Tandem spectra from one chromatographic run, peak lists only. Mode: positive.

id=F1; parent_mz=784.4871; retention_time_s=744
168.082/32
181.090/66
184.075/64
196.115/113
250.161/246
252.176/999
253.183/126
499.305/54
501.321/49

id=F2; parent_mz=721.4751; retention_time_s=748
95.090/83
123.117/98
148.998/438
162.066/52
183.041/58
184.890/85
196.115/61
217.120/81
218.139/48
252.177/185
253.175/66
302.146/45
313.269/70
352.809/49
439.818/51
461.258/52
502.340/54
573.488/54
575.502/177
595.396/72
595.480/95
597.497/179
599.505/480
599.688/60
600.502/131
608.347/57
613.482/52
721.475/999

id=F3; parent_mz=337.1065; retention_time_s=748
96.922/109
190.902/94
208.976/89
215.886/84
230.876/104
237.140/168
252.853/94
259.020/79
268.965/94
279.133/99
303.290/143
308.909/178
310.910/79
311.875/208
321.151/79
321.229/168
329.892/89
335.075/114
335.221/129
337.104/999

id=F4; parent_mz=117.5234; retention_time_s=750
76.935/999
96.951/624
104.939/874

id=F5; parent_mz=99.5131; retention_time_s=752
80.938/55
89.006/152
92.948/110
96.993/129
97.010/999
98.007/276

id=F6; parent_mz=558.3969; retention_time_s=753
81.071/100
105.048/46
107.088/82
107.963/58
121.030/430
122.109/60
139.109/44
149.067/46
150.055/270
163.152/95
166.049/473
206.160/48
328.187/240
329.196/146
337.273/48
342.777/185
394.969/66
395.251/58
396.255/999
397.223/80
397.264/288
444.215/90
489.181/49
497.173/53
501.866/49
531.753/61
555.417/63
558.393/698

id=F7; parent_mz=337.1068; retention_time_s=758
93.068/101
95.084/50
132.992/62
141.986/89
149.096/116
166.056/85
168.951/93
184.885/77
211.120/116
255.083/116
290.873/66
310.070/81
310.900/70
322.239/112
322.282/81
332.729/85
335.119/93
337.105/999

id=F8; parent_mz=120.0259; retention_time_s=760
78.942/633
79.995/866
96.944/999

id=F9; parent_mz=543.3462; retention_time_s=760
89.062/39
161.104/32
297.147/34
313.140/105
325.147/164
330.235/32
339.155/53
381.151/64
381.207/999
382.212/190
383.218/36
475.283/33
476.309/40
522.505/58
543.345/536

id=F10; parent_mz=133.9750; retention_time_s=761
102.010/641
109.084/282
110.017/218
111.020/448
115.965/999
116.976/231
117.963/154
120.081/384
133.976/897

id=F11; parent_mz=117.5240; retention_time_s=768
75.055/512
76.932/999
94.944/414
111.958/926

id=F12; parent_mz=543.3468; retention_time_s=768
126.945/78
158.968/122
213.055/55
252.183/60
255.102/82
257.085/75
261.106/67
297.108/53
313.151/84
321.138/62
325.151/120
326.147/69
339.159/91
363.192/62
381.078/58
381.208/999
382.214/115
383.216/71
384.173/60
388.785/84
391.133/62
426.676/62
476.142/53
487.290/75
498.191/64
499.133/78
522.497/62
543.344/901

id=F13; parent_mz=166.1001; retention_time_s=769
83.063/63
84.043/66
108.081/52
116.970/77
121.979/57
123.089/57
124.069/74
124.091/309
125.088/180
127.063/60
148.086/37
162.004/57
166.099/999

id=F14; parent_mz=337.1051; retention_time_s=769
146.085/113
177.117/131
186.861/50
191.143/63
198.026/54
225.190/99
245.114/68
262.851/145
275.199/72
279.123/108
293.150/59
295.175/90
309.701/217
329.886/77
334.216/72
335.127/68
335.203/122
335.230/63
337.107/999

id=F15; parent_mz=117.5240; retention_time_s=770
76.935/999
94.941/547

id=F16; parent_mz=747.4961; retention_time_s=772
121.108/53
148.997/292
151.079/40
195.000/47
217.094/49
247.189/50
342.781/42
353.069/43
409.193/42
575.501/187
583.221/53
585.484/43
586.291/46
599.517/174
600.511/82
601.515/46
619.449/47
621.487/226
622.482/111
623.494/46
702.888/45
743.461/108
743.564/56
744.473/122
744.833/109
745.485/204
745.554/42
747.488/999

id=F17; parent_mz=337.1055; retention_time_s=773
85.064/106
149.142/148
178.166/106
190.998/46
210.187/87
237.112/87
239.052/65
276.134/87
279.130/95
282.166/46
289.870/95
294.870/65
321.311/65
337.109/999

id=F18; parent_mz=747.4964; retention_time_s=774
105.069/47
148.999/234
149.999/47
151.151/53
157.086/70
167.015/76
189.165/47
234.127/50
250.167/90
346.796/64
467.246/55
575.508/192
576.500/94
583.209/51
599.499/189
600.508/131
601.519/64
601.571/47
603.532/61
621.478/196
622.494/173
672.571/55
743.460/65
743.511/58
744.168/69
744.478/210
745.466/252
747.491/999

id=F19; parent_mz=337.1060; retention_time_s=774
99.047/812
166.090/937
167.096/500
179.982/437
184.884/718
190.903/749
207.211/999
226.951/874
227.969/624
242.792/687
260.103/718
268.115/874
282.849/375
288.834/624
295.175/687
311.897/718
319.305/500
335.170/656

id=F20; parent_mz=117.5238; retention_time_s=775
76.935/999

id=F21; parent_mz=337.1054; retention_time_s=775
142.124/72
180.880/98
184.891/98
221.087/117
242.847/57
252.139/83
252.889/106
258.060/68
268.998/79
270.845/72
291.108/94
296.138/87
308.104/75
335.218/98
337.108/999

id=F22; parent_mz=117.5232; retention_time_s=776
76.932/999
94.940/866

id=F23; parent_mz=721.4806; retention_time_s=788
81.070/127
91.054/62
148.998/402
158.965/70
175.147/82
205.148/76
233.162/57
259.209/76
263.187/72
308.287/60
387.941/59
465.233/140
485.761/64
528.492/78
573.484/217
574.505/131
575.503/117
575.769/59
587.572/68
588.558/101
595.459/254
596.479/158
597.487/180
599.507/390
600.514/98
610.950/59
655.283/74
721.479/999

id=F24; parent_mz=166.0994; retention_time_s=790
80.947/43
120.944/41
124.088/45
125.082/94
136.097/39
143.999/47
148.083/41
166.099/999

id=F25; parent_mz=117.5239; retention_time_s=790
76.932/999

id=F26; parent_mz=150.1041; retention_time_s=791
77.041/72
80.948/186
82.942/69
83.062/66
110.075/69
123.095/126
128.917/66
134.070/66
150.108/999

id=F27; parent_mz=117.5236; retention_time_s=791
94.948/999

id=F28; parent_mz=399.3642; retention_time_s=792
83.086/58
97.067/125
97.088/42
98.070/54
109.064/195
133.088/47
137.133/46
161.136/58
177.131/44
177.164/73
187.145/46
190.906/91
191.901/44
199.003/39
199.150/36
208.909/36
221.230/44
226.835/39
230.099/63
243.074/61
255.202/36
311.277/37
314.760/42
318.772/39
335.882/34
357.169/49
396.787/41
399.361/999

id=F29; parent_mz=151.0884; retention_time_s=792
109.065/94
109.077/108
110.075/137
124.074/113
133.930/99
135.046/160
149.026/151
151.087/999

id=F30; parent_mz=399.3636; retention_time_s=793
85.099/103
87.047/144
97.061/211
99.108/103
107.086/90
109.064/220
109.100/198
123.081/112
123.119/99
124.123/90
130.960/126
135.121/95
149.082/126
184.888/266
190.903/257
190.985/95
241.196/95
250.074/144
281.153/85
283.274/108
302.821/108
337.823/103
357.246/108
361.245/135
377.026/162
379.325/239
381.361/90
399.365/999

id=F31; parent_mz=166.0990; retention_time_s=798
107.061/67
124.088/355
125.078/106
126.063/95
126.094/113
140.082/70
148.088/250
148.112/91
149.078/106
166.102/999

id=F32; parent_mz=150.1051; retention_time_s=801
82.946/114
83.060/110
90.979/95
108.049/76
124.079/61
135.078/72
136.084/106
146.123/68
150.103/999

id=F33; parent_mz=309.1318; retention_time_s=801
80.952/160
90.977/86
135.044/109
140.907/150
150.085/96
166.123/54
185.069/96
222.980/64
223.116/67
226.949/54
240.888/51
254.087/73
258.083/61
268.298/83
280.036/51
291.115/64
307.091/102
307.196/57
307.355/35
309.134/999

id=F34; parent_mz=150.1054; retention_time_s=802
80.950/90
122.104/141
132.104/130
133.072/196
138.978/120
150.108/999

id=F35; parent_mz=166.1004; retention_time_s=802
80.946/61
83.060/64
110.076/92
121.954/56
124.089/223
125.081/75
148.090/89
166.098/999

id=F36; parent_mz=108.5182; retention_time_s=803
108.056/999
108.079/692
108.519/476

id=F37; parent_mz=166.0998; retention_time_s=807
83.055/74
84.062/74
112.078/47
117.925/50
123.092/84
123.119/81
124.087/515
125.083/164
130.962/74
136.047/59
137.966/78
148.079/74
149.120/50
150.117/87
164.111/53
166.101/999

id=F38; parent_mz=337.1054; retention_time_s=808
90.976/81
100.075/128
158.982/81
172.073/106
200.944/191
222.909/77
229.104/106
239.992/85
291.142/128
291.933/98
294.198/128
297.060/72
324.249/140
335.287/128
335.316/77
337.108/999

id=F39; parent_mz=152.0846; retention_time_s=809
109.076/151
110.071/657
123.097/171
125.067/105
133.075/381
135.091/158
136.100/322
152.083/999

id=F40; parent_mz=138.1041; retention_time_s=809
96.048/687
123.075/687
134.970/999

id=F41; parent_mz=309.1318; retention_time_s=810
82.946/134
125.129/85
137.023/69
140.074/64
140.901/53
158.963/83
180.080/64
197.068/37
202.897/53
207.123/53
225.118/53
253.073/40
253.135/83
270.983/37
289.137/96
292.256/53
295.135/35
306.915/29
307.157/56
307.245/64
309.129/999

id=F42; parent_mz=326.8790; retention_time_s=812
90.977/560
115.961/131
116.947/140
157.068/121
158.966/999
210.888/243
211.076/117
217.054/191
219.208/135
225.129/126
228.892/224
231.108/191
238.878/191
239.071/112
251.900/117
253.902/182
254.092/121
258.887/140
261.899/588
263.889/168
271.026/117
279.913/201
282.910/112
284.905/112
285.093/121
298.111/117
325.118/117
325.340/149

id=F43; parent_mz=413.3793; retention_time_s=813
80.947/100
82.944/64
83.049/48
97.064/45
107.967/36
109.066/131
110.069/69
123.083/73
151.144/37
158.970/36
161.137/36
174.996/36
175.954/33
190.911/80
206.897/61
214.057/34
216.917/61
217.085/41
218.905/37
244.854/42
252.872/44
313.974/36
349.169/34
357.184/45
389.247/64
411.113/81
411.298/48
413.377/999

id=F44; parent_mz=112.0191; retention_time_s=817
78.998/38
79.997/157
84.002/50
84.078/90
88.005/344
92.947/61
96.981/105
97.011/999
97.053/90
98.009/379
100.012/204
104.952/50
106.015/722
106.995/82
107.013/227
109.021/230
110.017/172
112.016/76

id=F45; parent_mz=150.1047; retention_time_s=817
82.938/125
83.060/149
92.050/101
108.053/154
111.022/120
117.033/125
150.104/999

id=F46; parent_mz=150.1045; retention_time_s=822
80.932/69
80.948/56
82.945/139
109.052/53
111.088/67
118.085/88
123.089/75
124.087/85
133.078/232
135.083/75
136.099/51
150.104/999

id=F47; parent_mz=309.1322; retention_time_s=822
80.947/115
89.055/47
128.949/62
140.903/68
155.181/53
158.968/103
187.071/53
227.126/47
264.995/53
309.135/999

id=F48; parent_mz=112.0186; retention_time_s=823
88.004/273
92.903/49
92.947/44
97.011/999
98.006/393
99.004/153
100.017/139
101.051/126
106.015/513
107.014/347
109.019/213
109.989/55
112.021/74

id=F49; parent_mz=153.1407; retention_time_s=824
109.074/80
110.074/105
111.056/88
111.092/130
135.069/101
153.140/999

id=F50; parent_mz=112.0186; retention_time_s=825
77.941/66
79.996/88
88.005/348
89.003/149
90.001/58
97.010/999
97.985/83
98.009/447
99.005/68
100.012/30
101.012/93
106.015/724
107.015/371
109.002/76
109.025/98
110.019/91
112.021/81

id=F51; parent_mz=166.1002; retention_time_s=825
83.063/145
84.042/91
107.062/80
108.907/91
115.964/47
124.086/523
125.070/138
148.083/131
149.077/196
166.100/999

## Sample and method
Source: Citrus sinensis
Acquired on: maXis 4G
Preparation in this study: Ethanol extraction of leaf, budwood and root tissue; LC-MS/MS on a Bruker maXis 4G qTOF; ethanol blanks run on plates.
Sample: setting: orchard grove; disease rating: 3.5; genotype: rootstock Swingle; strain: Hamlin scion; extract: ethanol; health: Sick; material: Roots
Project: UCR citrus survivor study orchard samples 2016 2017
